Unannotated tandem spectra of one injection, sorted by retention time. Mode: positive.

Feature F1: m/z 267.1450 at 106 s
Ion m/z      Relative
=========================
122.051      44
123.069      5
124.067      7
139.084      10
192.129      3
204.090      6
209.116      21
210.136      2
221.186      9
222.086      8
237.124      100
238.113      9
239.118      74
240.101      7

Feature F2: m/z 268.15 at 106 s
Ion m/z      Relative
=========================
122.074      42
123.074      5
124.069      7
139.106      9
192.091      3
204.106      6
209.140      21
210.128      3
221.135      9
222.147      8
237.110      100
238.185      14
239.107      74
240.139      11

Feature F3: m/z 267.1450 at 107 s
Ion m/z      Relative
=========================
122.089      41
123.028      5
124.102      7
139.071      9
150.152      2
192.154      2
204.078      6
209.165      23
219.195      2
221.167      9
222.081      8
237.113      100
238.133      11
239.129      75
240.151      8

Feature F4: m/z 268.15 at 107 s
Ion m/z      Relative
=========================
122.057      43
123.024      6
124.100      7
139.041      10
192.069      3
204.102      6
209.133      22
210.071      3
221.137      9
222.072      6
237.123      100
238.117      14
239.104      74
240.092      11

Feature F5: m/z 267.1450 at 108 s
Ion m/z      Relative
=========================
122.074      40
123.093      6
124.069      7
139.119      10
192.102      3
204.159      6
209.085      21
210.109      2
221.086      10
222.099      8
237.164      100
238.104      9
239.164      74
240.090      6

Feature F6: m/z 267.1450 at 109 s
Ion m/z      Relative
=========================
122.067      42
123.044      6
124.058      8
139.047      9
192.093      3
204.090      5
209.096      24
210.199      3
219.109      2
221.079      10
222.110      8
237.097      100
238.122      11
239.113      73
240.111      8

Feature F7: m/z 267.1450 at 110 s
Ion m/z      Relative
=========================
122.070      43
122.985      5
124.058      8
139.059      11
192.083      3
204.109      6
209.138      22
210.111      3
219.136      2
221.128      10
222.111      7
237.081      100
238.114      12
239.072      78
240.094      8

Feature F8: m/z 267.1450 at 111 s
Ion m/z      Relative
=========================
122.036      46
123.026      6
124.079      9
139.093      11
150.168      2
192.024      3
204.104      7
209.126      22
210.109      3
219.203      2
221.123      9
222.163      8
237.087      100
238.137      13
239.072      75
240.106      8

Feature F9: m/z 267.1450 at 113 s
Ion m/z      Relative
=========================
122.066      50
123.071      6
124.079      10
139.072      12
192.080      3
204.141      6
209.050      18
219.137      2
221.086      12
222.090      8
237.126      100
238.139      15
239.120      77
240.117      7

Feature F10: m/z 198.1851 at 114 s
Ion m/z      Relative
=========================
69.060       2
83.076       4
97.119       3
126.090      2
138.066      100
139.055      9
156.002      2
156.908      3

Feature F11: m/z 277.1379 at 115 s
Ion m/z      Relative
=========================
127.046      32
139.065      100
139.985      5
151.031      30

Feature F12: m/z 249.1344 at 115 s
Ion m/z      Relative
=========================
122.085      3
176.090      3
186.101      2
203.105      8
204.078      7
219.073      100
220.034      16
221.114      15

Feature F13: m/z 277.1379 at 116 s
Ion m/z      Relative
=========================
127.068      32
139.053      100
140.059      5
151.018      28

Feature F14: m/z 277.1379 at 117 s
Ion m/z      Relative
=========================
127.082      32
139.063      100
140.023      5
151.041      30
152.027      2

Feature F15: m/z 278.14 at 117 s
Ion m/z      Relative
=========================
127.055      31
139.034      100
140.062      6
151.004      31
152.096      3

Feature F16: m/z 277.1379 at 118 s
Ion m/z      Relative
=========================
127.021      30
139.017      100
140.013      5
150.997      29

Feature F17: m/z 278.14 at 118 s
Ion m/z      Relative
=========================
127.048      34
139.057      100
140.043      6
151.042      30
152.084      3

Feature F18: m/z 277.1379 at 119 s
Ion m/z      Relative
=========================
127.045      32
139.039      100
139.988      4
151.064      28

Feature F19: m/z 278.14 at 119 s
Ion m/z      Relative
=========================
127.098      33
139.085      100
139.970      8
151.054      31
151.975      3

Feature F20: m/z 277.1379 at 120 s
Ion m/z      Relative
=========================
127.092      30
139.100      100
140.005      6
151.057      28

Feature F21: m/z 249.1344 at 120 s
Ion m/z      Relative
=========================
122.000      3
174.077      2
178.103      2
203.094      7
204.094      6
219.116      100
220.075      14
221.117      9

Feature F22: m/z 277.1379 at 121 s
Ion m/z      Relative
=========================
127.066      31
139.093      100
140.010      5
151.069      29
235.120      3

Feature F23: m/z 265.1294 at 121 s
Ion m/z      Relative
=========================
122.117      3
139.090      3
167.075      100
168.031      4
202.117      25
219.010      14

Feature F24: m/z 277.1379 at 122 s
Ion m/z      Relative
=========================
127.053      29
139.059      100
140.071      4
151.029      30
235.068      5

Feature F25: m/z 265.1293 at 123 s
Ion m/z      Relative
=========================
122.050      3
139.060      4
167.067      100
168.025      3
202.071      25
219.084      14

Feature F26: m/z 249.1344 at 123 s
Ion m/z      Relative
=========================
178.073      2
203.110      4
204.114      5
219.125      100
220.086      13
221.125      3

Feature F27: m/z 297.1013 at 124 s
Ion m/z      Relative
=========================
122.024      100
123.077      7
148.002      4
163.101      8
165.057      4
167.113      10
186.031      5
187.083      5
188.081      13
204.151      5
205.088      9
221.092      5
233.104      23
234.086      6
251.117      11
252.000      14
269.091      78
270.065      9

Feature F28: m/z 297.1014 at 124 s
Ion m/z      Relative
=========================
122.074      100
123.042      8
148.001      4
150.033      4
163.066      9
167.097      9
186.072      5
187.087      6
188.088      14
204.147      6
205.090      8
221.075      4
233.074      21
234.017      3
251.081      11
252.008      12
269.096      74
270.090      13

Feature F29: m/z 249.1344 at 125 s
Ion m/z      Relative
=========================
203.110      5
204.090      5
219.111      100
220.096      13
221.119      3

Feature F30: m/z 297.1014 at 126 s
Ion m/z      Relative
=========================
122.070      100
123.055      8
148.074      3
150.080      4
163.044      8
167.048      9
186.031      4
187.093      5
188.067      15
204.070      5
205.122      7
221.054      6
233.101      20
234.057      5
251.020      11
252.133      12
269.043      72
270.068      10

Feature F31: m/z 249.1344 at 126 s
Ion m/z      Relative
=========================
176.085      2
178.099      2
203.117      4
204.073      4
219.115      100
220.054      12
221.101      3

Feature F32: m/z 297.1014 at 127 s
Ion m/z      Relative
=========================
122.086      100
123.027      8
148.048      4
150.065      4
163.120      6
167.057      9
186.066      3
187.096      5
188.089      16
204.083      5
205.144      6
221.004      5
233.037      21
234.073      6
251.077      13
252.001      11
269.089      70
270.028      10

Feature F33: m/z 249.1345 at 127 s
Ion m/z      Relative
=========================
122.042      2
178.025      2
203.163      5
204.080      5
219.069      100
220.066      15
221.066      8

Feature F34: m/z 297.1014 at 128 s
Ion m/z      Relative
=========================
122.037      100
123.054      7
148.027      4
150.034      4
163.041      9
167.096      10
187.042      5
188.102      15
204.120      5
205.084      7
221.156      4
233.130      25
234.080      5
249.156      5
251.119      11
252.013      11
269.077      70
270.059      9

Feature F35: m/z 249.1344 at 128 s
Ion m/z      Relative
=========================
122.082      5
174.048      2
176.131      2
178.053      3
203.093      8
204.107      11
219.044      100
220.095      14
221.082      23
222.088      3

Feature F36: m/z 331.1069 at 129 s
Ion m/z      Relative
=========================
122.070      100
123.110      6
139.130      71
140.065      5
150.073      14
167.064      48
168.119      4
206.121      9
221.111      3
223.116      7
233.146      7
234.079      3
249.131      37
250.103      4
251.156      12
268.065      3
285.057      24
286.121      4

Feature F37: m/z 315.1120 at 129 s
Ion m/z      Relative
=========================
122.031      5
139.068      21
167.055      26
221.123      3
249.110      2
251.075      100
252.166      3
269.003      97

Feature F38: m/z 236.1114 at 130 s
Ion m/z      Relative
=========================
152.051      100
153.085      6
175.075      3
177.004      6
194.013      48
195.009      4
201.979      3

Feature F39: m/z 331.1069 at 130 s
Ion m/z      Relative
=========================
122.061      100
123.008      7
139.089      72
139.993      5
150.017      11
167.059      56
168.119      4
193.135      2
205.145      2
206.108      8
223.102      10
233.099      8
234.093      3
249.166      12
251.136      14
268.035      4
285.100      23
286.055      3

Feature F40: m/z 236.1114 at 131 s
Ion m/z      Relative
=========================
152.021      100
153.083      8
177.013      5
194.061      44
194.952      5
202.032      2

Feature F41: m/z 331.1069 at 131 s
Ion m/z      Relative
=========================
122.039      100
123.067      7
139.108      76
140.023      5
150.057      11
167.050      68
168.110      4
204.101      5
206.097      11
221.104      3
223.227      8
232.091      4
233.134      8
249.113      15
251.110      11
268.093      4
285.064      24
286.160      4

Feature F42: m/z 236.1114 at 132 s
Ion m/z      Relative
=========================
85.084       2
152.032      100
152.924      8
174.993      2
177.035      5
179.083      3
194.058      39
194.936      7
209.147      3

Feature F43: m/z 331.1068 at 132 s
Ion m/z      Relative
=========================
122.046      78
123.127      7
139.097      56
139.987      3
150.111      8
167.089      100
168.144      3
204.090      5
206.009      7
222.983      7
232.105      4
233.032      7
249.087      21
250.031      3
251.179      7
285.086      18
289.750      3
293.939      3

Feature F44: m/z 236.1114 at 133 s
Ion m/z      Relative
=========================
152.026      100
153.166      6
175.084      3
177.107      7
179.155      8
194.012      54
194.917      15
202.128      2
206.123      2
206.961      2
209.159      10

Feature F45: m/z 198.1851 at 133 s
Ion m/z      Relative
=========================
69.024       3
79.071       2
81.051       3
83.083       5
93.068       2
95.132       3
100.076      2
107.013      2
111.143      2
121.110      3
128.132      2
135.173      2
138.045      13
138.926      2
155.951      5
156.872      5
161.012      3
198.182      100

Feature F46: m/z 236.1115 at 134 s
Ion m/z      Relative
=========================
122.153      4
152.036      100
153.128      6
154.919      2
175.176      7
177.147      8
179.163      12
189.144      6
192.066      4
193.228      4
194.015      73
194.932      18
195.878      3
199.915      3

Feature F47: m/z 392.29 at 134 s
Ion m/z      Relative
=========================
149.019      100
149.989      7
167.005      28
167.950      2
278.946      20
280.018      2

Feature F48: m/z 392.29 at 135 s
Ion m/z      Relative
=========================
148.975      100
150.031      6
166.971      23
260.058      2
260.762      3
278.928      18

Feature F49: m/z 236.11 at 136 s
Ion m/z      Relative
=========================
122.041      5
152.031      100
153.180      9
175.135      6
177.179      9
178.231      4
179.109      17
189.055      14
191.030      5
192.086      5
194.038      80
194.959      47
195.973      7
199.962      7
201.141      4
205.928      5
207.122      5
209.083      37

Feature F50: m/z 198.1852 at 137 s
Ion m/z      Relative
=========================
79.091       13
81.080       16
83.119       37
93.083       21
97.064       45
107.106      30
111.022      21
114.041      16
121.071      15
135.164      12
138.053      100
139.068      10
140.995      15
142.094      11
155.991      66
156.899      32
161.034      21
163.128      10

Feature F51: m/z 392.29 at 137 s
Ion m/z      Relative
=========================
149.017      100
149.969      6
166.996      22
260.750      2
279.037      16
279.937      2

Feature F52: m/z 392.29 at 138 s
Ion m/z      Relative
=========================
149.012      100
150.000      7
166.948      25
260.126      2
260.748      3
278.902      21
280.004      2

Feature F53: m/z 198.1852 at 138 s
Ion m/z      Relative
=========================
69.080       19
81.059       24
83.059       34
93.096       21
97.080       38
100.095      13
107.119      22
111.093      19
114.146      10
124.166      9
135.041      16
138.064      100
139.057      12
155.037      13
155.988      52
156.929      59
160.995      25
163.008      9

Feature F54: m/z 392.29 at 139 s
Ion m/z      Relative
=========================
148.984      100
150.019      6
166.906      24
278.908      18

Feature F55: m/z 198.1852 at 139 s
Ion m/z      Relative
=========================
71.080       14
81.116       24
83.085       41
93.096       14
97.101       43
107.028      31
111.047      17
121.118      30
127.943      15
137.126      11
138.031      100
139.090      18
141.101      12
153.167      11
155.959      64
156.896      47
161.149      30
162.035      11

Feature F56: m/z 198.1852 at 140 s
Ion m/z      Relative
=========================
81.018       15
83.079       34
92.997       20
95.084       22
109.119      14
114.049      9
128.078      7
134.992      7
138.026      100
139.126      21
140.972      12
150.973      10
155.009      11
155.969      57
156.972      60
160.986      21
162.136      7
163.142      11

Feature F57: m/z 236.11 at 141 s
Ion m/z      Relative
=========================
122.113      6
152.045      100
153.021      7
154.908      4
175.173      3
177.119      8
179.004      13
189.048      24
190.136      7
191.150      4
192.114      7
192.940      4
193.944      78
194.873      39
195.964      5
199.131      5
207.172      5
209.135      32

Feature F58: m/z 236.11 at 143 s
Ion m/z      Relative
=========================
122.111      7
124.167      4
152.053      100
153.157      8
157.026      4
177.075      6
179.147      15
189.021      16
190.112      6
192.145      6
192.972      3
194.032      86
194.883      47
195.895      12
197.972      4
200.153      4
201.092      5
209.043      26

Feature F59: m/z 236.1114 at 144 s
Ion m/z      Relative
=========================
122.105      3
151.978      100
153.083      8
155.047      4
175.202      3
177.117      5
179.134      7
189.014      11
191.056      3
191.952      3
193.080      5
194.059      80
194.901      29
195.970      6
198.943      3
200.996      2
207.101      3
209.082      19

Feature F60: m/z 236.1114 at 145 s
Ion m/z      Relative
=========================
122.064      2
152.048      100
153.182      6
155.023      3
175.012      2
177.105      7
179.176      5
189.078      10
190.130      4
192.104      5
192.879      3
193.999      71
194.895      27
195.825      6
199.991      3
209.095      13

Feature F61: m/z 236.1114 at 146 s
Ion m/z      Relative
=========================
124.132      3
152.074      100
153.070      5
177.059      6
179.195      12
189.019      8
190.017      5
192.811      3
193.982      83
194.856      24
195.999      8
202.052      2
207.253      2
209.165      19

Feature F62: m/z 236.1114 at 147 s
Ion m/z      Relative
=========================
152.014      100
153.099      7
154.828      3
174.199      3
177.137      8
179.140      5
189.138      10
190.137      2
192.179      2
193.057      6
194.009      72
194.934      25
195.921      10
200.000      3
206.955      2
209.071      16

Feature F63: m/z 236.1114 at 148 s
Ion m/z      Relative
=========================
152.059      100
153.098      9
154.921      6
157.043      3
175.070      2
177.025      7
179.185      7
180.147      2
189.099      9
190.104      2
192.101      3
192.847      4
193.976      94
194.895      31
195.906      12
201.022      2
207.130      3
209.098      24

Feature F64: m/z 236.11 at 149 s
Ion m/z      Relative
=========================
122.108      3
124.160      3
152.023      100
153.013      8
154.892      4
157.047      3
175.125      3
177.135      7
179.167      7
188.995      15
191.147      5
192.152      5
192.914      3
193.949      92
194.880      41
195.844      7
199.968      4
209.020      19

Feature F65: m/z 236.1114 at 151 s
Ion m/z      Relative
=========================
122.050      4
152.029      79
154.960      7
156.936      4
177.028      7
179.044      8
189.005      14
191.093      5
192.062      4
192.947      4
193.965      100
194.873      27
195.876      13
199.130      4
201.125      4
207.075      5
208.224      3
209.163      22

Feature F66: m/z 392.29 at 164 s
Ion m/z      Relative
=========================
148.987      100
150.023      6
166.956      26
278.912      20
280.025      2

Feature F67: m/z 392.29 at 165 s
Ion m/z      Relative
=========================
149.003      100
150.014      6
166.945      26
279.016      15
280.079      2

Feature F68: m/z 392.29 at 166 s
Ion m/z      Relative
=========================
148.984      100
150.002      7
167.013      24
278.950      19
279.890      3

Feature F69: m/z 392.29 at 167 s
Ion m/z      Relative
=========================
148.995      100
150.013      6
166.963      24
260.227      3
278.962      19

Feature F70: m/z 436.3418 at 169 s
Ion m/z      Relative
=========================
149.054      10
278.969      5
390.433      23
391.039      100

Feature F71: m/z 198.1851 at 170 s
Ion m/z      Relative
=========================
79.052       2
81.084       4
83.094       5
86.094       2
95.107       4
97.037       6
114.045      2
135.060      3
138.043      15
139.140      2
141.134      2
152.080      3
155.014      2
155.979      22
156.868      9
157.970      2
161.078      4
198.182      100

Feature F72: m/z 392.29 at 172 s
Ion m/z      Relative
=========================
148.999      100
150.020      6
166.968      23
278.966      20

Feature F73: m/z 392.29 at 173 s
Ion m/z      Relative
=========================
148.988      100
150.025      6
166.991      24
278.930      19
279.984      2

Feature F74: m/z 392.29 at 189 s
Ion m/z      Relative
=========================
149.057      100
149.997      6
166.996      23
278.919      20
279.989      2

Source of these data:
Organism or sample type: Thalassiosira pseudonana
MS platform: Thermo Scientific LTQ FT Ultra
Extract: 90:10 water:acetonitrile
Method: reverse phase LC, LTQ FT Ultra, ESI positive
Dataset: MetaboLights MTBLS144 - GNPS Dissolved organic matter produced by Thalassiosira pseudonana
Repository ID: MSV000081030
